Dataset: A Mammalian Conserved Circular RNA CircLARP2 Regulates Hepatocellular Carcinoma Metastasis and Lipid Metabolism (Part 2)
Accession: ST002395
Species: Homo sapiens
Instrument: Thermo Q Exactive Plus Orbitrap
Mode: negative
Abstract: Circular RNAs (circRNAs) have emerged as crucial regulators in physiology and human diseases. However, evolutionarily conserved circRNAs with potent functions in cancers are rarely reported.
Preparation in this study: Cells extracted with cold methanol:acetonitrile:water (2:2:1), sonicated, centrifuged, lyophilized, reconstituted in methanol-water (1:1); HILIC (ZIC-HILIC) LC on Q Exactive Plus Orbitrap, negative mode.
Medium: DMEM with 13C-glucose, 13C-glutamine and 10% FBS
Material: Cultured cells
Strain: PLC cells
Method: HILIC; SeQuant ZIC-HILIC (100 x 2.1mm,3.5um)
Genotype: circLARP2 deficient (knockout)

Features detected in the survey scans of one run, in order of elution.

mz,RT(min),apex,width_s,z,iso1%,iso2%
816.821,0.58,4.5e5,1,-,-,-
931.808,0.58,3.1e5,2,-,-,-
699.368,0.58,3.1e5,2,-,-,-
840.783,0.58,2.8e5,1,-,-,-
795.833,0.58,2.3e5,2,-,-,-
934.780,0.58,2.2e5,2,-,-,-
719.859,0.58,1.8e5,2,-,-,-
871.807,0.58,1.5e5,2,-,-,-
614.827,0.58,1.5e5,2,-,-,-
929.921,0.59,9.0e5,1,-,-,-
416.883,0.59,2.6e5,2,-,-,-
203.047,0.59,5.1e5,1,-,-,-
128.959,0.59,3.1e5,2,-,-,-
172.041,0.59,8.7e5,2,-,-,-
122.985,0.59,8.4e5,2,-,-,-
305.111,0.59,6.6e5,1,-,-,-
191.995,0.59,4.4e5,1,-,-,-
138.860,0.60,8.7e5,3,-,-,-
369.078,0.60,7.1e5,1,-,-,-
188.021,0.60,6.8e5,1,-,-,-
347.096,0.60,6.0e5,1,-,-,-
178.006,0.60,4.6e5,1,-,-,-
130.062,0.60,4.0e5,2,-,-,-
367.071,0.60,3.5e5,1,-,-,-
345.089,0.60,3.3e5,2,-,-,-
243.042,0.60,3.0e5,3,-,-,-
427.037,0.60,2.9e5,1,-,-,-
193.018,0.60,2.6e5,1,-,-,-
346.093,0.60,2.1e5,1,-,-,-
672.135,0.60,1.8e5,6,-,-,-
181.966,0.60,9.1e5,2,-,-,-
206.011,0.60,9.0e5,1,-,-,-
284.775,0.60,9.0e5,1,-,-,-
442.676,0.60,8.9e5,1,-,-,-
154.881,0.60,8.6e5,1,-,-,-
286.955,0.60,8.4e5,1,-,-,-
444.674,0.60,8.1e5,1,-,-,-
384.718,0.60,8.1e5,1,-,-,-
217.058,0.60,7.9e5,3,-,-,-
171.831,0.60,7.7e5,1,-,-,-
386.715,0.60,7.5e5,1,-,-,-
325.114,0.60,7.4e5,2,-,-,-
395.905,0.60,7.1e5,1,-,-,-
504.630,0.60,7.1e5,1,-,-,-
225.986,0.60,7.0e5,1,-,-,-
472.028,0.60,6.9e5,1,-,-,-
473.848,0.60,6.6e5,1,-,-,-
286.772,0.60,6.6e5,1,-,-,-
449.870,0.60,6.5e5,1,-,-,-
453.864,0.60,6.4e5,1,-,-,-
452.079,0.60,6.3e5,2,1,27,-
330.753,0.60,6.2e5,1,-,-,-
414.069,0.60,6.0e5,1,-,-,-
282.778,0.60,6.0e5,1,-,-,-
560.591,0.60,5.9e5,1,-,-,-
154.062,0.60,5.4e5,2,-,-,-
231.997,0.60,5.4e5,1,-,-,-
408.873,0.60,5.4e5,1,-,-,-
246.977,0.60,5.3e5,1,-,-,-
471.851,0.60,5.0e5,1,-,-,-
474.025,0.60,4.8e5,1,-,-,-
292.072,0.60,4.8e5,2,-,-,-
533.804,0.60,4.6e5,1,-,-,-
210.015,0.60,4.6e5,2,-,-,-
215.984,0.60,4.6e5,1,-,-,-
226.002,0.60,4.4e5,2,-,-,-
274.792,0.60,4.1e5,1,-,-,-
221.060,0.60,4.1e5,3,-,-,-
204.004,0.60,4.0e5,2,-,-,-
183.963,0.60,3.8e5,1,-,-,-
475.845,0.60,3.5e5,1,-,-,-
145.062,0.60,3.5e5,2,-,-,-
323.108,0.60,3.4e5,2,-,-,-
511.822,0.60,3.2e5,1,-,-,-
466.832,0.60,2.9e5,1,-,-,-
117.049,0.60,2.9e5,2,-,-,-
229.990,0.60,2.9e5,1,-,-,-
248.974,0.60,2.8e5,1,-,-,-
323.954,0.60,2.7e5,1,-,-,-
191.011,0.60,2.6e5,1,-,-,-
459.060,0.60,2.5e5,2,-,-,-
129.039,0.60,2.3e5,2,-,-,-
152.059,0.60,2.2e5,3,-,-,-
324.111,0.60,2.0e5,1,-,-,-
182.043,0.60,1.9e5,2,-,-,-
310.095,0.60,1.7e5,2,-,-,-
451.075,0.60,1.7e5,2,-,-,-
401.101,0.60,1.5e5,2,-,-,-
461.057,0.60,1.4e5,2,-,-,-
130.042,0.61,7.7e5,2,-,-,-
295.082,0.61,7.1e5,2,-,-,-
128.035,0.61,6.6e5,2,-,-,-
134.037,0.61,6.4e5,3,-,-,-
104.063,0.61,5.9e5,3,-,-,-
251.063,0.61,5.4e5,3,-,-,-
377.085,0.61,4.4e5,3,-,-,-
153.067,0.61,4.4e5,3,-,-,-
245.043,0.61,4.1e5,3,-,-,-
132.030,0.61,3.4e5,3,-,-,-
404.014,0.61,3.0e5,2,-,-,-
205.008,0.61,2.6e5,1,-,-,-
280.141,0.61,2.6e5,3,-,-,-
297.079,0.61,2.5e5,2,-,-,-
298.059,0.61,2.4e5,2,-,-,-
110.899,0.61,2.2e5,2,-,-,-
154.027,0.61,2.1e5,3,-,-,-
731.097,0.61,1.4e5,3,-,-,-
409.031,0.61,7.8e5,3,-,-,-
172.842,0.61,5.8e5,4,-,-,-
174.839,0.61,4.3e5,4,-,-,-
248.053,0.61,3.5e5,3,-,-,-
108.902,0.61,3.4e5,2,-,-,-
487.119,0.61,2.8e5,3,-,-,-
102.056,0.61,2.4e5,2,-,-,-
184.038,0.61,2.3e5,2,-,-,-
142.051,0.61,2.2e5,2,-,-,-
126.003,0.61,2.2e5,2,-,-,-
334.128,0.61,1.9e5,2,-,-,-
450.072,0.61,1.9e5,2,-,-,-
164.038,0.61,1.7e5,3,-,-,-
709.115,0.61,1.6e5,3,-,-,-
155.865,0.61,1.4e5,5,-,-,-
195.051,0.62,3.0e5,2,-,-,-
266.083,0.62,2.5e5,2,-,-,-
531.103,0.62,2.2e5,3,-,-,-
466.989,0.62,2.0e5,4,-,-,-
264.076,0.62,2.0e5,2,-,-,-
222.063,0.62,1.7e5,2,-,-,-
242.955,0.62,1.6e5,2,-,-,-
139.984,0.62,1.5e5,2,-,-,-
256.059,0.62,7.7e5,2,-,-,-
264.086,0.62,6.8e5,2,-,-,-
262.079,0.62,5.1e5,2,-,-,-
429.094,0.62,4.8e5,3,-,-,-
410.035,0.62,4.8e5,3,1,38,-
284.138,0.62,4.4e5,3,-,-,-
428.091,0.62,4.0e5,4,-,-,-
258.056,0.62,3.6e5,2,-,-,-
201.071,0.62,2.4e5,3,-,-,-
308.075,0.62,1.6e5,5,-,-,-
112.999,0.62,1.5e5,102,-,-,-
139.043,0.62,2.4e5,2,-,-,-
703.094,0.62,1.8e5,3,-,-,-
241.012,0.62,1.6e5,4,-,-,-
258.066,0.62,1.4e5,2,-,-,-
354.082,0.63,7.3e5,4,-,-,-
330.071,0.63,6.9e5,4,-,-,-
550.087,0.63,4.5e5,4,-,-,-
329.068,0.63,2.6e5,4,-,-,-
236.040,0.63,2.2e5,2,-,-,-
328.064,0.63,1.8e5,4,-,-,-
216.018,0.63,1.8e5,3,-,-,-
347.075,0.63,1.7e5,2,-,-,-
549.083,0.63,1.7e5,5,-,-,-
355.119,0.63,1.5e5,2,-,-,-
166.051,0.63,1.4e5,4,-,-,-
174.016,0.63,5.8e5,6,-,-,-
322.044,0.63,3.0e5,4,-,-,-
175.063,0.63,2.2e5,3,-,-,-
581.047,0.63,1.8e5,3,-,-,-
389.014,0.63,1.7e5,5,-,-,-
324.032,0.63,1.7e5,4,-,-,-
327.061,0.63,1.7e5,4,-,-,-
284.118,0.63,1.4e5,2,-,-,-
348.062,0.64,6.7e5,4,-,-,-
179.077,0.64,5.8e5,2,-,-,-
168.066,0.64,5.0e5,2,-,-,-
307.083,0.64,4.9e5,2,-,-,-
285.122,0.64,3.9e5,4,-,-,-
623.185,0.64,3.8e5,7,-,-,-
325.035,0.64,3.5e5,5,-,-,-
357.098,0.64,2.3e5,2,-,-,-
176.836,0.64,2.1e5,3,-,-,-
199.037,0.64,2.1e5,2,-,-,-
176.067,0.64,2.0e5,2,-,-,-
283.115,0.64,1.9e5,3,-,-,-
730.094,0.64,1.8e5,4,-,-,-
202.047,0.64,1.7e5,3,-,-,-
548.081,0.64,1.7e5,3,-,-,-
114.019,0.64,1.6e5,6,-,-,-
159.059,0.64,1.5e5,2,-,-,-
275.100,0.64,8.8e5,2,1,25,-
269.080,0.64,8.8e5,2,-,-,-
621.179,0.64,8.4e5,8,1,40,-
282.049,0.64,7.7e5,2,-,-,-
326.038,0.64,7.0e5,7,-,-,-
177.070,0.64,5.4e5,2,-,-,-
288.059,0.64,5.1e5,2,-,-,-
303.050,0.64,4.5e5,2,-,-,-
225.110,0.64,4.2e5,1,-,-,-
310.064,0.64,4.1e5,3,-,-,-
250.085,0.64,4.1e5,2,-,-,-
310.073,0.64,3.9e5,2,-,-,-
283.052,0.64,3.7e5,2,-,-,-
138.041,0.64,3.6e5,3,-,-,-
286.053,0.64,3.5e5,2,-,-,-
171.006,0.64,3.3e5,5,-,-,-
249.082,0.64,3.0e5,3,-,-,-
545.071,0.64,2.9e5,4,1,39,-
281.045,0.64,2.5e5,2,-,-,-
238.025,0.64,1.7e5,2,-,-,-
302.066,0.64,1.6e5,2,-,-,-
261.048,0.64,1.4e5,4,-,-,-
616.161,0.64,1.4e5,4,-,-,-
310.082,0.64,1.4e5,1,-,-,-
350.069,0.65,8.3e5,4,-,-,-
309.070,0.65,6.8e5,2,-,-,-
279.039,0.65,6.1e5,2,1,30,31
150.886,0.65,5.4e5,2,-,-,-
119.017,0.65,5.3e5,3,-,-,-
308.098,0.65,4.6e5,3,-,-,-
620.175,0.65,3.7e5,4,-,-,-
151.026,0.65,3.5e5,2,-,-,-
311.067,0.65,3.2e5,2,-,-,-
248.079,0.65,2.7e5,3,-,-,-
284.046,0.65,2.5e5,2,-,-,-
133.014,0.65,2.4e5,3,-,-,-
296.056,0.65,2.4e5,4,-,-,-
173.057,0.65,2.4e5,2,-,-,-
319.135,0.65,1.9e5,5,-,-,-
617.165,0.65,1.5e5,4,-,-,-
136.024,0.65,5.8e5,3,-,-,-
323.028,0.65,4.1e5,6,-,-,-
113.027,0.65,2.2e5,3,-,-,-
708.112,0.65,2.1e5,5,-,-,-
586.064,0.65,2.0e5,3,-,-,-
175.044,0.65,1.9e5,2,-,-,-
311.076,0.65,1.6e5,2,-,-,-
243.062,0.65,1.6e5,2,-,-,-
643.160,0.65,1.5e5,3,-,-,-
114.030,0.66,6.6e5,5,-,-,-
135.021,0.66,5.5e5,3,-,-,-
118.030,0.66,4.2e5,102,-,-,-
619.172,0.66,3.7e5,8,-,-,-
110.985,0.66,3.2e5,4,-,-,-
551.090,0.66,2.3e5,5,1,52,-
306.060,0.66,2.2e5,2,-,-,-
355.086,0.66,1.9e5,4,-,-,-
152.029,0.66,1.9e5,2,-,-,-
154.928,0.66,1.7e5,7,-,-,-
250.948,0.66,1.7e5,3,-,-,-
311.108,0.66,1.7e5,3,-,-,-
134.017,0.66,1.5e5,3,-,-,-
259.022,0.66,5.0e5,6,-,-,-
327.042,0.66,4.2e5,5,-,-,-
234.028,0.66,3.7e5,7,-,-,-
170.847,0.66,3.3e5,4,-,-,-
180.859,0.66,2.2e5,3,-,-,-
156.895,0.66,2.1e5,14,-,-,-
174.861,0.66,2.0e5,4,-,-,-
118.033,0.66,1.5e5,5,-,-,-
179.057,0.66,8.8e5,3,-,-,-
177.051,0.66,8.4e5,3,-,-,-
174.040,0.66,7.9e5,3,-,-,-
132.049,0.66,4.4e5,3,-,-,-
187.861,0.66,4.1e5,3,-,-,-
265.042,0.66,3.6e5,6,-,-,-
168.850,0.66,3.0e5,4,-,-,-
618.168,0.66,2.5e5,3,-,-,-
168.832,0.66,2.2e5,2,-,-,-
130.051,0.66,2.0e5,112,-,-,-
164.927,0.66,1.9e5,11,-,-,-
133.061,0.66,1.7e5,3,-,-,-
171.846,0.66,1.4e5,5,-,-,-
176.047,0.67,6.9e5,3,-,-,-
152.046,0.67,3.2e5,4,-,-,-
159.845,0.67,2.9e5,4,-,-,-
189.858,0.67,2.7e5,2,-,-,-
119.947,0.67,2.1e5,4,-,-,-
262.032,0.67,1.4e5,3,-,-,-
154.898,0.67,4.3e5,2,-,-,-
178.859,0.67,2.3e5,3,-,-,-
221.903,0.67,1.9e5,4,-,-,-
173.843,0.67,1.8e5,4,-,-,-
328.756,0.67,1.5e5,2,-,-,-
157.863,0.67,1.4e5,8,-,-,-
129.867,0.68,4.0e5,9,-,-,-
203.844,0.68,2.9e5,6,-,-,-
181.838,0.68,2.3e5,6,-,-,-
144.869,0.68,2.1e5,4,-,-,-
146.867,0.68,1.5e5,6,-,-,-
101.024,0.68,1.4e5,144,-,-,-
123.878,0.69,2.6e5,9,-,-,-
168.949,0.69,2.1e5,6,-,-,-
165.844,0.69,4.2e5,6,-,-,-
146.938,0.69,3.9e5,2,-,-,-
211.831,0.69,1.9e5,7,-,-,-
177.845,0.69,6.8e5,8,-,-,-
411.653,0.69,2.4e5,2,-,-,-
413.650,0.69,2.2e5,3,-,-,-
445.675,0.69,2.1e5,3,-,-,-
288.712,0.69,1.8e5,3,-,-,-
415.647,0.69,1.4e5,2,-,-,-
290.709,0.69,1.4e5,3,-,-,-
348.667,0.70,2.8e5,3,-,-,-
350.664,0.70,1.4e5,3,-,-,-
346.670,0.71,3.5e5,4,-,-,-
344.673,0.71,2.3e5,4,-,-,-
179.842,0.71,6.9e5,7,-,-,-
441.681,0.71,5.2e5,3,-,-,-
437.687,0.71,2.4e5,3,-,-,-
368.071,0.71,2.1e5,11,-,-,-
215.868,0.72,9.1e5,29,-,-,-
443.678,0.72,3.0e5,6,-,-,-
439.684,0.73,4.1e5,3,-,-,-
220.814,0.73,3.0e5,2,-,-,-
218.817,0.73,2.9e5,3,-,-,-
186.865,0.73,1.7e5,11,-,-,-
271.087,0.73,4.7e5,2,-,-,-
270.083,0.73,4.5e5,2,-,-,-
132.048,0.73,3.4e5,1,-,-,-
152.046,0.73,3.0e5,3,-,-,-
308.067,0.73,2.6e5,2,-,-,-
189.870,0.73,2.2e5,14,-,-,-
269.080,0.74,4.1e5,2,-,-,-
187.873,0.74,2.6e5,18,-,-,-
309.070,0.74,1.6e5,2,-,-,-
131.045,0.74,4.9e5,2,-,-,-
275.100,0.74,3.9e5,2,1,23,-
112.985,0.74,2.4e5,6,-,-,-
315.968,0.74,1.7e5,2,-,-,-
293.894,0.74,1.7e5,2,-,-,-
180.066,0.75,4.6e5,2,-,-,-
259.816,0.75,3.4e5,10,-,-,-
195.080,0.75,2.1e5,2,-,-,-
130.042,0.75,2.0e5,2,-,-,-
325.997,0.75,1.7e5,2,-,-,-
295.890,0.75,1.6e5,2,-,-,-
216.899,0.75,3.2e5,2,-,-,-
213.889,0.75,3.2e5,2,-,-,-
218.896,0.75,3.1e5,2,-,-,-
193.072,0.75,2.5e5,3,1,20,-
215.886,0.75,1.8e5,2,-,-,-
181.930,0.76,2.1e5,2,-,-,-
178.920,0.76,2.0e5,2,-,-,-
135.902,0.76,3.4e5,84,-,-,-
418.605,0.76,3.0e5,3,-,-,-
122.894,0.76,1.5e5,15,-,-,-
217.865,0.76,6.1e5,34,-,-,-
416.608,0.76,3.2e5,3,-,-,-
420.602,0.77,1.8e5,2,-,-,-
283.871,0.77,2.5e5,2,-,-,-
119.026,0.78,5.4e5,2,-,-,-
225.897,0.78,4.7e5,96,-,-,-
120.029,0.78,4.6e5,2,-,-,-
117.019,0.78,4.1e5,3,-,-,-
138.907,0.78,4.0e5,12,-,-,-
210.929,0.78,3.9e5,3,-,-,-
281.874,0.78,2.8e5,2,-,-,-
245.897,0.78,2.8e5,2,-,-,-
247.894,0.78,1.8e5,2,-,-,-
118.023,0.78,1.3e5,3,-,-,-
220.957,0.78,1.8e5,3,-,-,-
120.066,0.80,3.8e5,2,-,-,-
112.985,0.80,6.5e5,9,-,-,-
130.875,0.80,1.6e5,62,-,-,-
127.015,0.80,5.4e5,116,-,-,-
119.035,0.80,1.4e5,2,-,-,-
172.868,0.82,5.4e5,72,-,-,-
182.896,0.82,3.6e5,73,-,-,-
144.066,0.82,3.1e5,4,-,-,-
197.902,0.82,2.7e5,90,-,-,-
143.865,0.82,1.4e5,71,-,-,-
265.989,0.84,2.3e5,5,-,-,-
276.017,0.85,7.9e5,5,1,9,4
142.051,0.85,2.3e5,5,-,-,-
123.009,0.85,1.6e5,122,-,-,-
170.871,0.87,7.5e5,73,-,-,-
196.028,0.88,3.7e5,3,-,-,-
308.769,0.89,1.3e5,65,-,-,-
287.798,0.92,1.7e5,58,-,-,-
306.772,0.92,1.4e5,61,-,-,-
258.916,0.93,1.6e5,91,-,-,-
159.894,0.94,1.4e5,88,-,-,-
316.801,0.97,1.7e5,63,-,-,-
178.978,1.01,9.1e5,94,-,-,-
164.071,1.01,2.6e5,2,-,-,-
176.058,1.01,1.8e5,1,-,-,-
299.973,1.01,2.7e5,2,-,-,-
189.858,1.01,3.2e5,69,-,-,-
227.894,1.02,1.7e5,96,-,-,-
200.093,1.03,2.1e5,2,-,-,-
286.091,1.03,1.7e5,2,-,-,-
187.861,1.04,4.8e5,68,-,-,-
272.023,1.04,3.5e5,2,1,11,-
307.999,1.04,1.8e5,2,-,-,-
271.015,1.04,1.4e5,2,-,-,-
252.829,1.06,1.8e5,60,-,-,-
521.774,1.08,1.7e5,62,-,-,-
141.868,1.09,2.0e5,72,-,-,-
297.827,1.10,3.7e5,74,-,-,-
144.943,1.12,2.9e5,69,-,-,-
476.776,1.13,1.8e5,59,-,-,-
320.886,1.15,1.4e5,68,-,-,-
229.874,1.19,3.3e5,104,-,-,-
179.936,1.19,2.2e5,90,-,-,-
145.931,1.20,7.7e5,95,-,-,-
326.830,1.20,3.4e5,63,-,-,-
188.933,1.21,2.1e5,68,-,-,-
162.893,1.23,2.2e5,90,-,-,-
